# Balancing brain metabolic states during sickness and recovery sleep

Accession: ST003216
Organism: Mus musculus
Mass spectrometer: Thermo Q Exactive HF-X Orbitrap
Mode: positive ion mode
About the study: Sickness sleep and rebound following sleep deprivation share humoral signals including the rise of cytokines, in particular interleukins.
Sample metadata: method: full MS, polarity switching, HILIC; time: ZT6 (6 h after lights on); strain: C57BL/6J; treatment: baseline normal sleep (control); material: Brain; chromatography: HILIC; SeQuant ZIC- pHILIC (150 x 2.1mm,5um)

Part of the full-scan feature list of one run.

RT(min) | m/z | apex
1.86 | 111.0552 | 3.2e5
1.86 | 212.1048 | 3.2e5
1.86 | 141.0657 | 2.9e5
1.87 | 86.0600 | 1.5e6
1.87 | 147.0804 | 7.2e5
1.87 | 168.0688 | 7.2e5
1.87 | 130.0498 | 7.0e5
1.87 | 106.0862 | 6.6e5
1.87 | 129.0909 | 6.4e5
1.87 | 148.0967 | 5.6e5
1.87 | 120.0655 | 4.9e5
1.87 | 95.0603 | 4.3e5
1.87 | 222.1123 | 3.7e5
1.87 | 155.0702 | 3.0e5
1.87 | 429.0881 | 2.7e5
1.87 | 153.1273 | 2.0e5
1.87 | 363.1907 | 1.9e5
1.89 | 194.1174 | 2.8e6
1.89 | 125.0361 | 1.5e6
1.89 | 213.0947 | 1.2e6
1.89 | 139.0502 | 9.4e5
1.89 | 213.0922 | 6.3e5
1.89 | 425.1780 | 3.2e5
1.89 | 144.0655 | 3.0e5
1.89 | 192.1382 | 2.9e5
1.89 | 521.2159 | 2.7e5
1.89 | 163.0752 | 2.6e5
1.89 | 172.1097 | 2.0e5
1.89 | 254.9483 | 2.0e5
1.89 | 178.6153 | 1.4e5
1.91 | 315.1579 | 1.4e6
1.91 | 198.9531 | 7.3e5
1.91 | 226.1071 | 6.7e5
1.91 | 244.1177 | 6.1e5
1.91 | 217.9977 | 2.5e5
1.91 | 236.0727 | 2.5e5
1.91 | 447.1163 | 2.3e5
1.91 | 205.0858 | 1.8e5
1.91 | 195.0840 | 1.7e5
1.93 | 212.0996 | 1.4e6
1.93 | 462.3781 | 6.5e5
1.93 | 410.0403 | 4.9e5
1.93 | 212.0828 | 2.8e5
1.93 | 555.3841 | 1.8e5
1.93 | 468.3442 | 1.8e5
1.93 | 179.1065 | 1.3e5
1.95 | 199.1691 | 6.1e5
1.95 | 212.1026 | 5.1e5
1.95 | 211.1368 | 3.9e5
1.95 | 125.1073 | 3.7e5
1.95 | 405.1719 | 2.5e5
1.95 | 330.1695 | 1.7e5
1.95 | 72.0433 | 1.3e5
1.95 | 195.1380 | 1.3e5
1.95 | 242.2477 | 1.3e5
1.97 | 217.1795 | 1.4e5
1.97 | 141.0310 | 1.2e5
1.99 | 423.1822 | 2.9e6
1.99 | 184.1695 | 2.4e6
1.99 | 122.0811 | 2.4e6
1.99 | 285.2591 | 2.1e5
1.99 | 172.1694 | 1.9e5
1.99 | 212.1080 | 1.7e5
1.99 | 485.2705 | 1.6e5
1.99 | 383.3034 | 1.5e5
1.99 | 656.2517 | 1.4e5
1.99 | 136.0756 | 1.3e5
1.99 | 415.1429 | 1.3e5
1.99 | 299.2575 | 1.3e5
2.01 | 250.0507 | 8.3e5
2.01 | 446.1188 | 3.3e5
2.01 | 464.1426 | 2.6e5
2.01 | 125.0110 | 2.4e5
2.01 | 643.6059 | 1.9e5
2.01 | 284.3096 | 1.9e5
2.01 | 285.2785 | 1.8e5
2.01 | 121.0283 | 1.8e5
2.01 | 216.0664 | 1.7e5
2.01 | 295.1172 | 1.5e5
2.01 | 97.1011 | 1.3e5
2.01 | 85.3254 | 1.2e5
2.01 | 310.3099 | 1.2e5
2.02 | 313.9829 | 2.1e5
2.02 | 284.3232 | 1.5e5
2.02 | 176.1281 | 1.5e5
2.02 | 284.3145 | 1.4e5
2.02 | 197.1534 | 1.2e5
2.04 | 445.1642 | 5.7e5
2.04 | 353.2657 | 5.0e5
2.04 | 136.1049 | 2.9e5
2.04 | 185.1729 | 2.8e5
2.04 | 243.1827 | 2.1e5
2.04 | 136.1120 | 1.5e5
2.04 | 167.1430 | 1.4e5
2.04 | 216.1592 | 1.4e5
2.06 | 119.0895 | 3.7e5
2.06 | 135.1167 | 1.4e5
2.08 | 124.0967 | 1.7e6
2.08 | 739.6047 | 2.1e5
2.08 | 239.1275 | 1.2e5
